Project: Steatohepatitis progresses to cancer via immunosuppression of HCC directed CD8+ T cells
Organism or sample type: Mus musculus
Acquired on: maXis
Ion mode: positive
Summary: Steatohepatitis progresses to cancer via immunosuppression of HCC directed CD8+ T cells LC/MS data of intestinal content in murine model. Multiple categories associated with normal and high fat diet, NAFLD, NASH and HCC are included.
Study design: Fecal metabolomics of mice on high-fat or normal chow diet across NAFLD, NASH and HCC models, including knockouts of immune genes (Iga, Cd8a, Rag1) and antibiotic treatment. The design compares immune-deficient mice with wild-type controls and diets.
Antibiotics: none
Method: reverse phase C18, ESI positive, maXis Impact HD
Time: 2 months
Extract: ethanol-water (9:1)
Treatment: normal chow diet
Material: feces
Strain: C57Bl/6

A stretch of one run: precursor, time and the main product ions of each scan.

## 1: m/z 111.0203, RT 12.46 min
mass/charge	norm. int.
79.0008	100
95.0592	25
97.0102	34
99.0070	48
100.0159	55
106.0160	69
109.0171	75
111.0205	38

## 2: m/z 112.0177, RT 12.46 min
mass/charge	norm. int.
87.9921	16
88.0072	16
97.0105	100
98.0075	55
101.0095	22
106.0151	47
107.0143	33
109.0184	21

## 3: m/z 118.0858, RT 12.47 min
mass/charge	norm. int.
94.9439	8
118.0868	100

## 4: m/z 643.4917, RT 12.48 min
mass/charge	norm. int.
162.1306	9
184.0716	9
187.0937	8
211.0380	10
216.1358	20
262.2449	8
282.2872	10
294.1407	8
310.1180	8
313.2133	8
314.3264	10
344.8580	8
345.2481	8
346.1951	11
363.2556	14
365.1687	8
365.2698	11
387.2019	10
390.3590	8
403.2504	12
416.3508	8
423.3015	11
435.4054	8
505.3274	8
557.0218	10
597.5263	9
608.4295	11
622.6123	10
624.5883	11
626.4222	8
640.3440	10
640.4560	9
640.6234	8
641.4750	73
641.5937	8
643.4982	100

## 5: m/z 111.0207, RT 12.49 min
mass/charge	norm. int.
88.0039	47
89.0019	44
97.0119	100
98.0076	44
106.0148	68
109.0163	40

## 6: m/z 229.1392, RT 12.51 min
mass/charge	norm. int.
143.9803	10
159.9613	5
186.9698	6
188.1145	6
229.1377	100

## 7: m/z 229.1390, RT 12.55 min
mass/charge	norm. int.
119.9762	11
147.0953	12
149.0662	10
155.0162	13
163.9396	13
186.9755	5
188.1016	7
188.8857	19
200.1059	7
201.1128	10
204.0988	9
229.1400	100

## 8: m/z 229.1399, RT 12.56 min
mass/charge	norm. int.
135.1179	10
154.1221	6
163.9659	11
165.9546	7
184.8904	13
186.9789	11
229.1432	100

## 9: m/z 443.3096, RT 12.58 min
mass/charge	norm. int.
104.9912	17
118.9982	3
123.1148	3
140.1402	4
147.0437	3
154.0112	2
162.9912	2
174.0938	3
176.1179	5
190.1230	3
193.0468	4
203.0638	4
205.0454	3
237.1818	4
240.8807	4
281.1086	4
302.2821	3
303.2278	2
307.2932	2
313.1560	3
319.2245	3
329.2057	3
333.1749	4
336.3344	3
341.1845	3
343.2139	3
391.2381	4
424.3051	4
426.3727	3
440.3133	4
441.2506	2
441.3243	12
443.3094	100

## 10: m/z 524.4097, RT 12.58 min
mass/charge	norm. int.
109.1005	4
117.0529	4
135.0032	5
169.0103	5
173.0838	4
184.0681	5
186.1187	4
188.1081	6
202.1242	8
203.1222	4
209.1242	5
216.1333	10
217.1905	4
218.1559	5
219.1529	4
228.1409	8
230.1507	5
245.0548	5
270.3193	5
300.2307	25
301.2328	7
354.2392	6
356.2338	4
356.3145	6
372.2512	7
381.3113	4
396.2504	4
400.2788	14
401.2838	6
421.2558	8
469.3172	5
481.3404	7
522.3983	9
522.4863	5
522.5973	100
524.4092	71

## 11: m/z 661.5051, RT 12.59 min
mass/charge	norm. int.
115.0832	7
148.0527	5
149.1312	5
157.1207	11
177.0560	6
234.1459	7
256.8730	5
269.2603	8
310.0663	7
329.2046	5
336.2874	5
358.2790	5
363.2539	17
386.3272	6
389.2746	9
392.3340	5
427.1672	5
490.4133	5
495.2679	12
523.4799	11
524.4779	8
569.4777	8
605.3956	10
625.5097	5
629.3329	5
631.4949	5
657.5259	8
658.5082	26
658.5828	8
659.2734	6
659.3654	8
659.4395	6
659.4829	24
659.5461	17
659.8801	6
661.5006	100

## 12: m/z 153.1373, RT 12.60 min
mass/charge	norm. int.
108.0793	6
110.0731	9
111.0650	8
135.0556	7
138.0254	7
153.1355	100

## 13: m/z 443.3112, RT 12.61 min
mass/charge	norm. int.
90.9689	28
98.9836	50
104.9901	100
109.1013	41
111.0391	52
123.0049	44
123.1151	44
125.1294	52
127.1115	24
162.9053	43
163.0612	37
163.1458	41
175.1073	35
185.1455	57
191.1045	41
207.1326	30
221.1158	33
231.0164	54
237.1590	35
242.8460	46
252.1094	48
266.0681	39
277.2136	43
306.8976	24
396.8445	39
399.3622	46
427.3608	48
429.4666	20
437.9817	28
440.3144	39
441.2117	37
441.2652	31
441.3136	80
441.3599	61

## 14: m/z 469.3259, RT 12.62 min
mass/charge	norm. int.
104.9905	7
165.0939	4
175.1121	2
184.8863	3
187.0954	3
188.1072	2
189.1078	3
192.8997	3
204.0764	2
208.0561	2
216.1342	2
221.0436	3
242.2808	3
245.1559	3
260.1404	2
286.0889	3
302.7950	2
310.2119	3
316.2126	2
341.6647	3
343.1885	2
392.3332	2
409.3077	3
410.3170	3
410.3589	3
450.2734	2
451.4166	3
454.3266	4
456.3552	3
466.2498	2
466.3791	3
466.4584	2
466.5334	26
467.4120	2
467.5345	14
469.3263	100

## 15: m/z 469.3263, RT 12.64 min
mass/charge	norm. int.
86.0961	4
95.0777	5
104.9907	37
130.9825	4
146.1084	3
155.0112	5
155.0995	5
165.0871	4
173.0178	4
173.0790	4
180.9130	5
188.1033	4
207.0986	9
217.0146	4
232.0290	4
232.2177	7
270.3105	5
271.9746	4
284.8204	5
292.8413	3
297.8662	3
381.2331	6
382.9468	4
387.8059	4
409.3091	12
410.3176	3
411.2660	6
421.8132	3
422.3877	4
446.2489	8
456.3257	5
466.4341	3
466.5332	26
467.4180	3
467.5368	17
469.3231	100

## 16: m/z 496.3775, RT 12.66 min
mass/charge	norm. int.
107.0013	8
136.0847	5
154.9978	6
158.9649	5
159.0652	5
160.1058	7
164.0769	6
176.0706	5
177.1169	8
185.0079	6
187.0340	8
188.1048	68
189.1137	5
190.0859	11
215.0215	6
216.1393	59
217.1323	9
218.1175	10
223.1735	7
234.1484	91
235.1526	13
268.1724	7
271.1804	6
284.8217	6
289.0127	8
328.2611	5
444.8056	6
453.3270	21
454.3339	8
458.0633	6
489.8002	10
493.2595	6
494.3294	6
494.4313	10
494.5677	100
496.3780	89

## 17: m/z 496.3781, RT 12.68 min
mass/charge	norm. int.
171.0281	5
173.0006	5
187.0365	5
187.0919	5
188.1044	38
189.1051	6
192.0834	5
201.0881	5
205.0475	5
206.1116	5
216.1357	41
217.1190	14
217.1414	9
218.1175	9
232.0437	5
232.1320	5
234.1483	54
235.1610	7
235.9667	5
236.1560	5
257.2250	5
270.0785	6
336.8105	5
377.4654	6
446.4010	5
453.3494	11
454.3377	8
481.3409	5
489.8087	8
493.4810	6
494.3075	8
494.3756	12
494.4198	6
494.4691	8
494.5628	100
496.3728	49

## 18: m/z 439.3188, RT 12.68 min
mass/charge	norm. int.
136.0820	9
149.1309	8
168.0615	8
173.0215	36
185.8877	17
195.1234	11
199.0017	9
209.1629	9
210.9039	15
214.9933	13
216.1033	10
239.1310	8
288.1588	6
292.0382	8
301.8654	6
303.2395	11
321.2253	12
323.8055	6
341.2991	10
385.3481	8
401.3402	6
411.7378	19
427.2755	9
436.3210	8
436.4971	8
437.2249	9
437.7140	5
439.3181	100

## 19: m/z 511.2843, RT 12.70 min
mass/charge	norm. int.
96.0887	7
109.1034	5
124.0732	6
128.0779	8
137.1290	6
142.9374	100
143.9339	6
160.9468	15
164.1272	6
181.0833	8
210.1851	6
211.0909	4
212.1100	8
234.1417	6
239.0942	8
245.0559	5
252.1443	5
255.1865	4
262.2500	9
320.1655	5
339.2878	10
346.7921	5
377.2553	5
380.2621	5
435.2540	5
443.2954	9
463.8062	5
464.3041	8
469.3253	10
485.7563	6
508.3286	7
508.3907	8
508.5434	50
509.5473	19
509.5969	5
511.2813	35

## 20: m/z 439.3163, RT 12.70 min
mass/charge	norm. int.
97.0987	13
127.1459	33
163.1492	34
172.9942	44
173.0213	100
174.0260	61
177.0870	21
190.8999	21
191.1014	33
201.1693	26
215.1423	20
219.0266	20
257.9994	22
260.2097	38
262.8614	31
263.2297	26
270.9561	20
313.2734	26
355.2558	38
355.3697	19
360.2017	21
393.2806	29
395.2252	24
396.2410	19
398.4117	26
405.4074	20
418.3837	27
419.3358	33
420.7238	22
427.8069	31
436.3963	21
437.2192	16

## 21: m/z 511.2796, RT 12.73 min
mass/charge	norm. int.
95.0859	8
101.0750	7
142.9371	100
160.9126	5
193.1207	4
203.1169	5
230.1470	7
230.9976	6
237.1095	4
259.2318	6
267.2219	6
284.2126	5
285.2927	6
298.1016	6
301.0708	4
301.2063	6
312.2549	6
313.9777	4
337.1738	4
340.2983	5
362.2068	5
423.7377	7
443.3054	7
444.2840	6
446.7083	4
452.3223	5
469.2737	4
469.3491	7
491.2672	6
494.4190	6
508.5416	29
509.2214	4
509.3941	6
509.5510	11
509.6090	5
511.2863	22

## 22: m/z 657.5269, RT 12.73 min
mass/charge	norm. int.
106.0695	4
119.0863	2
191.1758	2
215.1700	2
217.1134	2
219.1551	2
237.1155	3
261.1606	2
266.2889	2
323.8224	2
345.0292	3
378.2173	2
437.7433	2
452.2607	2
463.2547	2
489.2973	2
519.4167	2
523.4782	3
527.6475	2
531.1380	3
570.4628	4
584.4249	2
590.5144	2
592.5017	2
638.4771	4
639.4926	2
643.4777	3
654.4426	5
654.4836	5
654.5239	3
654.5521	3
654.9423	2
655.4496	5
655.4946	14
655.5691	3
657.5330	100

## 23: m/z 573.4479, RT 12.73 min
mass/charge	norm. int.
93.0718	6
106.0632	5
109.1064	7
137.1360	4
139.1125	5
148.9935	4
173.0864	4
183.0469	8
185.1285	7
191.0914	5
203.0169	4
244.1327	4
248.0564	5
253.2759	4
258.1940	5
260.1287	5
267.2374	5
273.2328	7
275.1575	6
277.2178	4
309.2113	7
314.1369	6
321.2353	6
335.1992	8
396.3149	4
565.0146	6
570.4156	4
570.7167	11
571.0478	11
571.3247	7
571.3801	16
571.4096	14
571.4662	15
571.5592	9
571.7371	5
573.4462	100

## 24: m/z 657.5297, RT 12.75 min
mass/charge	norm. int.
99.0845	3
101.0727	3
121.0988	2
173.0782	2
173.1128	2
180.0040	2
184.8926	2
187.1155	2
191.1741	3
196.1627	3
234.2361	2
237.0778	2
251.0527	2
263.2332	2
276.2078	2
319.0966	2
319.2181	3
350.2084	3
356.1550	2
381.2211	3
404.0331	2
429.3336	3
470.6639	2
491.6504	2
561.3904	2
618.5613	2
623.4191	2
637.3667	2
638.5258	3
642.4843	2
654.4299	7
654.4823	7
654.5170	7
654.9373	2
655.4861	12
657.5279	100

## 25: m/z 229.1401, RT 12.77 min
mass/charge	norm. int.
107.0486	10
122.1070	6
148.0851	6
163.9599	5
183.9750	5
184.8845	19
186.9786	12
187.9868	7
189.0848	7
229.1409	100

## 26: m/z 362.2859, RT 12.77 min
mass/charge	norm. int.
88.0209	6
106.0642	100
107.0657	6
184.8899	7
190.9006	7
251.0790	8
284.2965	4
296.1448	4
301.7077	12
317.0281	5
326.7350	8
329.2430	12
347.1139	4
355.8186	9

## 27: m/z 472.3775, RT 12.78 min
mass/charge	norm. int.
121.0198	2
159.0980	2
160.0833	3
172.0719	9
173.0844	8
174.0864	3
175.0954	3
186.0919	6
188.1036	2
189.1086	2
201.1131	60
202.1171	9
216.1069	6
216.1355	100
217.1393	11
217.1718	3
234.1406	2
263.2645	2
469.3300	4
469.3667	4
470.3143	2
470.3639	12
472.3749	12

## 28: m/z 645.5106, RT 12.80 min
mass/charge	norm. int.
83.0898	8
99.1068	7
123.1212	8
133.0616	7
135.1115	7
149.0904	6
151.1097	7
202.1204	6
204.0989	11
231.9398	12
232.1287	42
233.1365	11
261.1170	8
263.1618	12
265.1783	6
339.2430	7
344.2282	7
351.1776	6
365.2319	6
366.2661	13
373.3224	7
424.3576	7
466.6704	7
548.3557	7
607.5158	9
624.4340	8
625.4446	11
627.4733	7
628.4756	11
629.5026	7
631.4932	6
642.4287	11
642.4707	30
643.4935	83
643.6489	7
645.5181	100

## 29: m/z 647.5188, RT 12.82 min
mass/charge	norm. int.
115.9638	6
120.0809	3
123.1200	3
152.1487	4
161.1425	4
174.0936	4
195.9233	4
201.1357	3
202.1156	3
231.0183	4
231.9455	5
232.1442	4
236.9394	5
246.0811	4
251.0526	4
254.9591	10
278.2917	4
297.2124	3
339.2932	3
363.2484	5
365.2638	9
447.2805	4
484.2237	4
509.4556	7
523.2463	3
531.4627	4
553.4586	3
559.4577	4
564.2681	5
599.1561	3
606.9916	3
625.4215	3
643.4812	4
644.4882	13
645.5143	57
647.5195	100

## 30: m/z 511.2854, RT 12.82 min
mass/charge	norm. int.
81.0704	4
89.0563	5
106.0680	4
135.1159	3
138.0573	3
142.8721	6
142.9379	100
144.9353	7
160.9535	5
161.1664	3
192.0958	3
197.1561	4
201.1621	4
229.1526	4
236.1125	5
239.1181	3
256.2619	7
269.0168	3
282.2692	3
283.2470	4
284.2905	3
336.7879	3
339.2792	3
344.0193	3
450.4758	3
469.3349	3
473.1914	4
492.4726	3
496.2398	3
496.4378	3
508.3639	6
508.5026	5
508.5457	37
509.4026	5
509.5423	11
511.2834	21

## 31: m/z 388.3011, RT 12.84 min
mass/charge	norm. int.
82.9437	7
96.0883	4
106.0643	100
107.0672	15
173.0526	6
182.0219	5
202.0886	4
227.0226	5
229.1932	3
275.9448	3
295.0533	4
305.1311	4
314.8004	4
324.0763	4
330.3346	4
342.7677	3
354.3124	4

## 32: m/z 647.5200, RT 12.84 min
mass/charge	norm. int.
142.9412	5
158.0933	5
164.9187	9
171.1171	5
173.1263	5
188.1092	7
189.1093	5
190.1208	7
213.1695	7
226.2258	5
232.1281	5
232.9026	10
236.9476	6
238.9289	5
241.1444	7
247.1876	7
253.1901	5
254.9565	7
256.9270	5
338.8344	5
348.2606	8
363.2530	5
364.1872	9
364.2601	9
365.2598	7
455.2758	5
510.4674	5
559.4684	5
563.0201	6
630.4924	5
644.4443	11
644.4815	10
644.5676	12
645.4442	9
645.5165	62
647.5209	100

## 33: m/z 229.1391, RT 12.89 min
mass/charge	norm. int.
119.9794	8
132.0814	6
164.9653	9
186.9843	6
187.9791	9
190.0944	9
212.1106	6
229.1407	100

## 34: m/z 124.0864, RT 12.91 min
mass/charge	norm. int.
83.0589	1
124.0865	100

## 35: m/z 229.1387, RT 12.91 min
mass/charge	norm. int.
90.9787	8
142.9912	4
173.0874	8
185.0997	4
187.1060	8
189.1125	7
189.9848	12
227.1182	7
229.1409	100

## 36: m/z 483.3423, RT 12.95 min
mass/charge	norm. int.
104.9835	7
123.0406	7
137.0608	8
142.1173	4
162.9041	5
172.0203	9
201.0454	9
202.1221	6
210.9998	5
218.1564	20
233.1751	4
248.9353	3
281.0844	6
295.2619	7
313.2091	5
313.2743	7
371.1766	4
409.3013	5
422.3002	4
429.2776	4
437.9890	4
445.0924	6
465.2975	5
467.3617	7
468.3503	4
480.4209	7
480.5255	11
481.1956	6
481.2589	11
481.3575	6
483.3433	100

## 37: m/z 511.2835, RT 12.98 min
mass/charge	norm. int.
85.1047	5
135.1166	4
142.9377	100
163.9752	5
200.1124	4
200.1968	5
214.1299	5
215.1250	9
224.0837	7
256.2603	11
260.2440	5
268.2626	5
283.2768	4
284.2903	9
294.7074	4
294.8907	4
299.8710	4
319.8018	6
321.2327	4
336.8023	4
339.2914	10
340.2945	4
341.2989	4
380.9976	4
381.3364	4
385.3610	4
396.8467	5
458.3076	4
468.7135	5
491.3029	4
493.3727	4
496.4223	5
508.5484	42
509.2329	5
509.5435	24
511.2787	19

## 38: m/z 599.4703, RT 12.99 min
mass/charge	norm. int.
90.9766	8
97.1028	7
118.0724	7
119.0119	9
183.1404	10
202.9870	8
211.1469	7
254.1544	12
285.7001	8
295.1583	7
301.2225	17
319.2338	8
321.1380	13
321.2318	39
322.2476	7
340.3215	7
361.3157	7
375.3228	7
393.7199	10
454.1408	8
457.3184	12
458.3190	11
495.3091	8
548.4038	7
566.9741	10
596.3079	7
596.3757	12
596.4105	14
596.4657	12
596.8754	9
597.3376	7
597.3728	8
597.4622	26
597.5253	97
597.5999	13
599.4656	100

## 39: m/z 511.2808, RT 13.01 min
mass/charge	norm. int.
95.0822	4
124.0848	5
142.9395	100
147.1198	7
158.9622	8
160.9486	4
178.1261	4
191.1037	7
218.1268	7
220.1078	7
241.1876	7
247.0572	5
247.0804	4
249.1156	6
255.1766	4
265.2609	7
279.9809	5
282.2722	7
300.2878	5
338.9337	6
339.2865	13
340.2717	5
342.7628	4
369.0948	8
381.8015	5
396.2369	6
399.2081	5
469.3461	9
482.3460	6
489.8219	20
508.4447	14
508.5537	32
509.2112	9
509.4062	11
509.5392	19
511.2818	28

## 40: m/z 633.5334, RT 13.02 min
mass/charge	norm. int.
101.0745	3
123.0746	4
144.0829	3
164.9151	5
167.0823	3
188.1035	3
189.1044	3
190.1201	3
190.9002	2
207.2115	3
269.1516	3
326.2961	4
337.1559	4
340.1145	3
350.1396	3
352.2496	3
357.0645	3
367.1765	3
383.1701	4
402.2787	3
405.2571	3
410.2545	3
544.4192	3
549.4003	3
565.4991	3
588.5532	4
595.4826	3
601.4553	3
620.4451	3
630.4183	4
630.5164	16
631.4403	12
631.4895	22
631.5627	3
631.6852	4
633.5314	100
